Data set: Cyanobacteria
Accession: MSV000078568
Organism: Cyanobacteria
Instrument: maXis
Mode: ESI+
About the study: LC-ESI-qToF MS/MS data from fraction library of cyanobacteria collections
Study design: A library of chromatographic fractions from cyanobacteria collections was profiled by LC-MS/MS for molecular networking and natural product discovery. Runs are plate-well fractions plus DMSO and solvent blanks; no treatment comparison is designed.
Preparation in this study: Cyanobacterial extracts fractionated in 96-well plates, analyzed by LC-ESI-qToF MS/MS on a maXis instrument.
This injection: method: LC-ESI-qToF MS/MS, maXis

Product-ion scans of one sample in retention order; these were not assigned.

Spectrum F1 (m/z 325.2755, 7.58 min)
161.1277 = 3;
165.1622 = 3;
208.9444 = 4;
220.1710 = 3;
228.1963 = 4;
267.2782 = 3;
273.1175 = 4;
285.1699 = 4;
294.2797 = 10;
299.0139 = 3;
307.2598 = 4;
312.1971 = 3;
323.2556 = 9;
325.2718 = 100

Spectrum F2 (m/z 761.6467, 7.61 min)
261.1637 = 4;
262.1785 = 55;
263.1772 = 6;
392.3135 = 100;
393.3159 = 28;
394.3196 = 6

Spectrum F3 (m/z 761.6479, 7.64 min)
136.0737 = 8;
141.9804 = 8;
193.1402 = 7;
262.1770 = 58;
263.1800 = 23;
264.1768 = 8;
266.1474 = 8;
320.1881 = 8;
374.2997 = 16;
392.3116 = 100;
393.2588 = 11;
393.3171 = 25;
394.3148 = 12;
483.3602 = 8

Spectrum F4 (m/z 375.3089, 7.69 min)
111.0851 = 17;
123.1037 = 16;
149.0241 = 18;
165.1671 = 15;
195.1342 = 18;
274.1762 = 17;
285.1526 = 16;
300.3137 = 18;
305.2199 = 16;
329.0240 = 19;
335.1545 = 23;
350.2303 = 16;
368.4526 = 17;
375.3044 = 100

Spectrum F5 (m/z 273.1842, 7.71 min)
109.1013 = 7;
125.0972 = 8;
146.1253 = 7;
147.8773 = 7;
172.9619 = 7;
195.1122 = 6;
211.7619 = 7;
212.2170 = 10;
217.2041 = 6;
228.8974 = 7;
229.2169 = 11;
230.2171 = 48;
231.2256 = 9;
273.1804 = 100

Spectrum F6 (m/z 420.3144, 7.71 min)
133.1182 = 54;
175.1177 = 61;
190.1194 = 60;
232.1430 = 56;
249.2351 = 54;
303.1979 = 51;
304.7268 = 63;
312.2956 = 59;
368.1476 = 64;
379.2200 = 100;
390.1591 = 51;
390.2495 = 51;
392.2867 = 54;
403.3889 = 48

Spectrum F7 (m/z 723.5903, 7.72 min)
251.1902 = 12;
267.1619 = 47;
268.1627 = 18;
285.1776 = 16;
303.1820 = 14;
374.3025 = 100;
375.3030 = 30;
397.2640 = 11;
495.3741 = 47;
496.3776 = 24;
499.3406 = 11;
513.3804 = 19;
591.3448 = 15;
721.4628 = 19

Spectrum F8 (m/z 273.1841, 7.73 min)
97.0996 = 7;
102.8869 = 6;
103.0747 = 7;
137.1255 = 6;
164.1688 = 5;
201.0547 = 6;
211.2022 = 5;
229.2141 = 13;
230.2174 = 56;
232.1250 = 5;
248.2262 = 11;
271.1459 = 6;
271.3098 = 5;
273.1825 = 100

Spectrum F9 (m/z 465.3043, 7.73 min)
267.1645 = 15;
279.1920 = 16;
295.0891 = 32;
296.1005 = 91;
297.1078 = 64;
323.1552 = 15;
351.1546 = 54;
352.1616 = 84;
353.1708 = 69;
354.1787 = 51;
408.2270 = 90;
409.2325 = 100;
410.2390 = 52;
463.3471 = 20

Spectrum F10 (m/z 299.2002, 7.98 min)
149.1321 = 77;
164.1458 = 80;
170.9939 = 69;
180.9925 = 94;
186.1594 = 82;
188.1499 = 78;
196.1145 = 100;
197.2002 = 69;
220.2154 = 74;
221.1113 = 72;
227.1002 = 75;
237.2229 = 91;
238.2273 = 100;
259.1259 = 75

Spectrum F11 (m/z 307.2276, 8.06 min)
160.9885 = 6;
204.1243 = 5;
222.1776 = 6;
228.0607 = 6;
241.2029 = 4;
266.0663 = 5;
273.1910 = 5;
284.2862 = 7;
285.2098 = 5;
289.1698 = 5;
291.2653 = 5;
301.7387 = 6;
305.1738 = 17;
307.2246 = 100

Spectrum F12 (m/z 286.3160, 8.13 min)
111.1188 = 28;
135.1188 = 27;
139.1135 = 32;
179.1840 = 33;
189.1609 = 28;
212.0978 = 33;
220.9351 = 77;
224.9007 = 28;
239.9496 = 27;
243.2285 = 100;
254.1260 = 31;
265.0771 = 32;
274.0571 = 32;
284.3015 = 55
